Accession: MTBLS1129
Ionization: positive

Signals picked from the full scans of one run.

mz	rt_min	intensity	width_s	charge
685.963	3.56	2.8e4	2	1
888.726	3.56	2.1e4	2	-
815.187	3.56	1.8e4	2	-
857.201	3.56	1.7e4	3	1
571.972	3.56	1.6e4	2	3
853.709	3.56	1.6e4	2	-
786.920	3.56	1.6e4	2	2
572.138	3.56	1.5e4	2	-
853.459	3.56	1.5e4	2	2
815.436	3.56	1.4e4	2	-
787.174	3.56	1.3e4	2	-
683.168	3.56	1.3e4	2	-
683.364	3.56	1.2e4	2	-
682.966	3.56	1.2e4	2	-
693.757	3.56	1.0e4	3	-
458.308	3.56	8.8e3	1	-
571.806	3.56	8.6e3	2	-
814.936	3.56	8.3e3	2	1
866.936	3.56	8.2e3	2	2
718.570	3.56	8.0e3	2	-
863.195	3.56	7.8e3	2	-
853.207	3.56	7.5e3	2	1
690.128	3.56	7.4e3	2	-
694.154	3.56	6.9e3	2	-
682.771	3.56	6.9e3	2	-
733.388	3.56	6.9e3	2	2
862.939	3.56	6.7e3	2	-
683.564	3.56	5.7e3	2	-
693.551	3.56	5.7e3	3	-
578.295	3.56	5.4e3	2	-
652.352	3.56	5.0e3	2	-
718.376	3.56	4.7e3	2	-
652.557	3.56	4.7e3	2	-
857.195	3.56	1.6e4	3	1
733.640	3.56	1.2e4	2	-
693.747	3.56	9.5e3	2	-
693.949	3.56	8.7e3	3	-
689.877	3.56	7.3e3	2	2
751.067	3.56	7.0e3	2	-
563.557	3.56	6.7e3	2	-
572.471	3.56	5.4e3	2	-
705.370	3.56	4.9e3	2	-
760.582	3.57	9.7e3	5	-
877.952	3.57	6.2e3	2	2
780.410	3.57	6.0e3	3	-
680.878	3.57	5.5e3	2	-
681.125	3.57	4.8e3	2	-
381.124	3.57	1.1e4	2	1
779.398	3.57	1.0e4	2	3
598.823	3.58	7.2e3	2	2
599.076	3.58	8.2e3	3	-
236.999	3.58	5.2e3	4	-
641.357	3.59	5.6e3	2	-
395.138	3.60	1.3e4	2	-
178.031	3.60	1.3e4	3	1
150.037	3.60	1.1e4	2	-
769.895	3.60	8.6e3	3	2
616.119	3.60	7.9e3	2	-
489.558	3.60	7.1e3	2	3
717.863	3.60	5.1e3	2	2
766.404	3.60	4.7e3	2	-
706.870	3.60	3.3e4	2	2
714.855	3.60	2.8e4	2	2
613.341	3.60	2.3e4	2	2
770.147	3.60	1.4e4	2	2
616.321	3.60	1.3e4	2	-
616.521	3.60	1.1e4	2	-
725.842	3.60	8.0e3	2	2
616.722	3.60	6.9e3	2	-
733.827	3.60	6.8e3	2	2
471.580	3.60	6.7e3	2	3
766.152	3.60	4.8e3	2	2
771.904	3.61	6.4e3	2	2
733.064	3.61	5.5e3	2	-
998.501	3.61	5.3e3	3	-
236.168	3.61	4.9e3	9	-
231.907	3.62	6.1e3	3	-
149.061	3.62	1.3e4	2	-
199.130	3.62	6.3e3	1	-
646.323	3.63	1.2e4	3	2
177.952	3.63	5.2e3	2	-
646.574	3.63	1.7e4	3	1
312.152	3.63	5.0e3	2	-
647.079	3.64	5.8e3	2	-
635.093	3.64	5.4e3	3	2
861.434	3.64	5.2e3	3	3
846.456	3.64	4.9e3	3	-
745.641	3.64	4.8e3	3	-
736.647	3.64	3.3e4	2	-
736.148	3.64	2.2e4	2	1
736.895	3.64	1.9e4	2	-
639.142	3.64	1.2e4	2	-
635.341	3.64	7.7e3	2	-
745.882	3.64	7.2e3	2	2
786.424	3.64	6.2e3	2	3
596.912	3.64	6.1e3	2	-
597.112	3.64	6.1e3	2	-
847.118	3.64	4.8e3	2	-
456.184	3.64	4.7e3	2	2
981.187	3.64	4.6e3	2	3
798.418	3.65	1.6e4	2	2
638.936	3.65	1.6e4	2	-
798.165	3.65	1.0e4	2	2
638.737	3.65	8.7e3	2	-
639.340	3.65	8.7e3	2	-
794.425	3.65	8.6e3	2	2
724.391	3.65	8.2e3	2	-
794.675	3.65	7.9e3	2	-
756.159	3.65	6.2e3	2	2
756.409	3.65	6.1e3	2	-
635.946	3.65	4.9e3	2	-
639.537	3.65	4.7e3	2	-
753.400	3.65	7.8e3	2	3
669.038	3.65	7.0e3	2	3
631.344	3.65	6.8e3	3	-
670.861	3.65	5.4e3	2	2
331.203	3.65	4.8e3	2	-
703.574	3.67	1.0e4	21	1
371.265	3.67	7.3e3	22	1
732.555	3.67	8.2e3	10	-
688.048	3.67	6.4e3	2	3
889.269	3.67	5.7e3	3	-
892.271	3.68	2.1e4	2	-
743.561	3.68	1.9e4	2	3
917.088	3.68	1.2e4	2	-
764.412	3.68	1.1e4	2	-
917.295	3.68	1.1e4	3	-
741.064	3.68	9.0e3	3	3
916.891	3.68	8.6e3	2	1
917.493	3.68	8.5e3	3	-
637.767	3.68	8.3e3	2	-
764.246	3.68	8.2e3	2	3
747.405	3.68	7.7e3	3	-
740.898	3.68	7.7e3	2	3
747.216	3.68	7.2e3	2	-
632.208	3.68	6.8e3	3	-
889.476	3.68	6.3e3	3	-
744.393	3.68	5.9e3	3	-
891.868	3.68	5.7e3	3	-
750.054	3.68	5.6e3	2	3
917.692	3.68	4.8e3	3	-
900.055	3.68	4.6e3	2	-
743.728	3.68	2.6e4	2	-
892.470	3.68	1.8e4	3	-
892.070	3.68	1.6e4	2	-
744.061	3.68	1.3e4	3	-
892.670	3.68	1.1e4	3	1
637.622	3.68	1.0e4	2	-
889.075	3.68	9.4e3	2	-
764.745	3.68	6.9e3	3	-
888.871	3.68	6.7e3	2	-
637.912	3.68	6.4e3	2	-
892.876	3.68	6.0e3	2	-
632.349	3.68	5.8e3	2	-
896.667	3.68	5.0e3	2	-
749.890	3.68	4.8e3	2	3
743.393	3.69	7.6e3	3	-
637.489	3.69	6.0e3	3	-
727.143	3.70	5.2e3	2	-
726.397	3.71	6.6e3	2	2
593.329	3.72	6.5e3	3	-
685.362	3.72	4.8e3	3	3
814.840	3.73	2.8e4	2	-
814.637	3.73	2.6e4	2	-
815.039	3.73	2.3e4	2	-
815.238	3.73	1.4e4	2	-
814.436	3.73	1.0e4	2	1
822.227	3.73	6.8e3	2	-
822.624	3.73	5.8e3	2	-
685.523	3.73	5.6e3	2	-
822.830	3.73	4.7e3	2	-
822.425	3.73	7.8e3	3	-
815.432	3.73	6.2e3	3	-
236.999	3.73	5.7e3	19	-
752.662	3.74	1.1e4	2	2
752.920	3.74	9.4e3	2	-
272.933	3.74	7.6e3	4	-
337.227	3.74	1.5e4	2	1
752.407	3.74	6.5e3	2	2
326.086	3.76	2.1e4	2	1
891.245	3.76	4.7e3	2	-
837.255	3.76	3.3e4	3	1
837.051	3.76	1.3e4	2	1
845.051	3.76	6.6e3	2	-
749.968	3.76	4.8e3	3	-
844.840	3.76	4.8e3	2	-
837.859	3.77	1.8e4	2	-
756.748	3.77	1.2e4	2	3
908.097	3.77	9.1e3	2	-
756.582	3.77	8.3e3	2	3
908.297	3.77	6.9e3	2	-
845.253	3.77	5.4e3	2	-
783.412	3.77	5.0e3	2	-
768.575	3.77	2.7e4	3	-
853.459	3.77	1.6e4	2	-
946.502	3.77	1.5e4	3	-
788.922	3.77	1.4e4	2	-
922.283	3.77	1.3e4	3	-
918.691	3.77	1.3e4	3	-
626.325	3.77	1.3e4	2	-
853.654	3.77	1.3e4	2	-
918.285	3.77	1.3e4	2	-
853.258	3.77	1.2e4	2	-
946.704	3.77	1.2e4	3	-
626.525	3.77	1.2e4	2	-
653.070	3.77	1.1e4	2	-
946.300	3.77	1.0e4	3	-
747.408	3.77	8.9e3	3	-
774.399	3.77	7.8e3	3	3
782.394	3.77	7.7e3	2	2
747.612	3.77	7.5e3	3	-
853.859	3.77	7.4e3	2	-
926.081	3.77	7.2e3	2	-
626.725	3.77	7.1e3	2	-
783.154	3.77	7.0e3	2	-
934.253	3.77	6.8e3	3	-
789.415	3.77	6.6e3	3	-
929.071	3.77	6.3e3	2	-
861.051	3.77	5.9e3	2	-
711.386	3.77	5.7e3	2	-
853.053	3.77	5.6e3	2	1
861.256	3.77	5.5e3	2	-
868.224	3.77	5.5e3	3	-
717.711	3.77	5.3e3	2	3
947.108	3.77	5.1e3	3	-
933.513	3.77	4.6e3	3	2
921.886	3.78	3.2e4	2	1
768.569	3.78	2.7e4	2	-
921.482	3.78	2.7e4	2	1
922.084	3.78	2.0e4	2	-
765.577	3.78	1.7e4	2	3
918.489	3.78	1.6e4	3	-
765.407	3.78	1.4e4	3	3
929.479	3.78	1.4e4	2	-
658.921	3.78	1.3e4	2	-
653.218	3.78	1.2e4	2	-
918.889	3.78	1.2e4	2	-
653.363	3.78	1.1e4	2	-
768.911	3.78	1.1e4	2	-
788.747	3.78	9.8e3	2	3
747.213	3.78	9.3e3	2	-
946.902	3.78	9.3e3	2	-
929.270	3.78	8.9e3	2	-
279.092	3.78	8.8e3	38	-
921.278	3.78	8.8e3	3	-
653.503	3.78	8.6e3	2	-
789.265	3.78	8.5e3	2	-
774.562	3.78	8.4e3	2	3
834.427	3.78	7.9e3	3	-
933.763	3.78	7.3e3	3	-
780.550	3.78	7.2e3	12	1
926.272	3.78	6.9e3	2	-
659.066	3.78	6.5e3	2	-
919.089	3.78	6.3e3	2	-
626.122	3.78	6.3e3	2	-
925.874	3.78	5.9e3	2	-
868.479	3.78	5.5e3	3	-
747.811	3.78	5.3e3	3	-
765.242	3.78	4.8e3	3	-
653.642	3.78	4.8e3	2	-
658.773	3.78	2.3e4	3	-
892.988	3.78	1.0e4	2	1
771.903	3.78	5.6e3	2	3
658.562	3.79	2.7e4	2	-
822.447	3.79	1.8e4	2	2
822.696	3.79	1.6e4	2	-
548.633	3.79	1.4e4	3	3
548.805	3.79	1.4e4	3	-
665.749	3.79	6.1e3	2	-
672.568	3.79	5.7e3	3	-
686.372	3.79	2.4e4	2	1
657.961	3.79	2.2e4	2	-
572.149	3.79	1.8e4	2	3
548.469	3.79	8.6e3	2	2
822.193	3.79	8.1e3	3	-
694.166	3.79	5.9e3	3	-
665.953	3.79	5.5e3	2	-
858.713	3.79	5.2e3	3	-
672.373	3.79	4.8e3	2	-
832.183	3.79	4.6e3	2	-
572.314	3.80	3.3e4	2	3
686.981	3.80	3.3e4	3	-
687.176	3.80	1.9e4	2	-
857.963	3.80	1.5e4	2	2
858.216	3.80	1.3e4	3	-
857.714	3.80	7.1e3	3	1
694.564	3.80	4.7e3	2	-
827.848	3.80	6.0e3	2	-
828.053	3.80	5.5e3	2	-
835.779	3.80	5.4e3	2	-
272.936	3.81	7.2e3	7	-
204.175	3.82	4.9e3	2	-
802.424	3.82	1.2e4	2	3
844.452	3.83	3.3e4	2	-
844.650	3.83	2.1e4	3	-
843.851	3.83	1.6e4	2	1
851.842	3.83	9.6e3	2	-
852.043	3.83	7.8e3	2	-
851.643	3.83	7.2e3	2	-
709.867	3.83	5.8e3	2	3
758.567	3.83	1.6e4	22	-
676.799	3.83	7.0e3	2	2
710.039	3.83	6.8e3	2	-
784.581	3.84	7.1e3	17	-
892.742	3.84	6.5e3	2	1
787.606	3.84	6.1e3	6	-
815.631	3.84	6.1e3	2	-
679.357	3.84	5.2e3	2	3
807.639	3.84	1.9e4	3	-
807.440	3.84	1.7e4	1	-
807.839	3.84	1.6e4	2	-
893.241	3.84	1.4e4	3	-
892.993	3.84	1.3e4	3	2
815.428	3.84	8.8e3	3	-
465.215	3.84	8.1e3	2	-
807.233	3.84	6.7e3	2	1
815.231	3.85	1.0e4	3	-
742.914	3.85	9.6e3	3	-
815.032	3.85	8.0e3	3	-
679.527	3.85	6.4e3	2	-
231.907	3.85	6.1e3	12	-
742.403	3.85	7.7e3	2	-
759.571	3.85	7.2e3	25	-
819.199	3.85	6.7e3	1	2
823.197	3.85	6.6e3	3	-
594.525	3.85	6.4e3	2	-
819.438	3.85	6.2e3	2	-
742.659	3.86	1.2e4	3	2
742.904	3.86	1.1e4	3	-
822.944	3.86	7.6e3	3	-
594.326	3.86	6.6e3	3	-
658.759	3.86	6.1e3	3	-
622.741	3.86	4.8e3	3	-
866.867	3.86	2.7e4	2	-
867.067	3.86	2.2e4	3	-
866.666	3.86	2.0e4	2	-
867.268	3.86	1.4e4	2	-
866.467	3.86	8.9e3	3	1
732.551	3.86	8.8e3	17	-
874.662	3.86	4.8e3	1	-
874.458	3.87	5.0e3	2	-
688.873	3.89	1.7e4	3	2
255.945	3.89	1.2e4	65	-
688.623	3.89	1.0e4	3	2
917.826	3.89	7.3e3	2	3
698.613	3.89	6.1e3	2	-
724.891	3.89	6.0e3	3	-
724.140	3.90	8.0e3	2	2
808.580	3.90	5.6e3	28	-
965.516	3.90	5.5e3	3	3
724.391	3.90	1.2e4	2	2
807.930	3.90	4.8e3	2	3
401.357	3.91	2.6e4	2	-
663.614	3.91	2.6e4	2	2
663.360	3.91	1.9e4	2	2
884.145	3.91	1.7e4	2	3
698.876	3.91	1.6e4	3	1
630.841	3.91	1.1e4	2	-
672.852	3.91	9.2e3	2	2
423.134	3.91	7.9e3	2	-
538.679	3.91	6.9e3	2	-
630.587	3.91	6.5e3	2	-
792.904	3.91	6.2e3	2	2
398.762	3.91	6.0e3	26	-
891.803	3.91	5.4e3	2	-
631.335	3.91	4.9e3	2	-
783.422	3.92	3.1e4	2	2
783.676	3.92	2.6e4	2	-
699.130	3.92	2.4e4	2	2
699.382	3.92	2.4e4	2	-
783.170	3.92	1.7e4	3	1
626.941	3.92	1.7e4	2	-
627.144	3.92	1.4e4	2	-
673.100	3.92	1.2e4	3	2
931.503	3.92	1.1e4	3	3
627.340	3.92	9.9e3	2	-
738.399	3.92	8.1e3	3	-
708.616	3.92	7.7e3	2	2
932.499	3.92	7.4e3	2	-
666.361	3.92	6.9e3	2	-
793.163	3.92	6.9e3	2	-
634.528	3.92	6.7e3	3	-
567.301	3.92	5.8e3	2	-
666.612	3.92	5.5e3	2	-
708.370	3.92	5.2e3	2	2
627.544	3.92	5.2e3	3	-
760.583	3.93	3.3e4	24	-
655.353	3.93	1.4e4	2	-
655.554	3.93	1.3e4	2	-
818.940	3.93	1.2e4	2	2
819.188	3.93	1.1e4	3	-
655.758	3.93	9.4e3	2	-
626.739	3.93	8.5e3	3	-
738.157	3.93	8.4e3	2	2
819.433	3.93	7.9e3	3	-
655.154	3.93	7.6e3	2	-
634.731	3.93	7.2e3	2	-
818.695	3.93	6.3e3	3	-
567.096	3.93	6.0e3	2	-
737.903	3.93	5.2e3	3	1
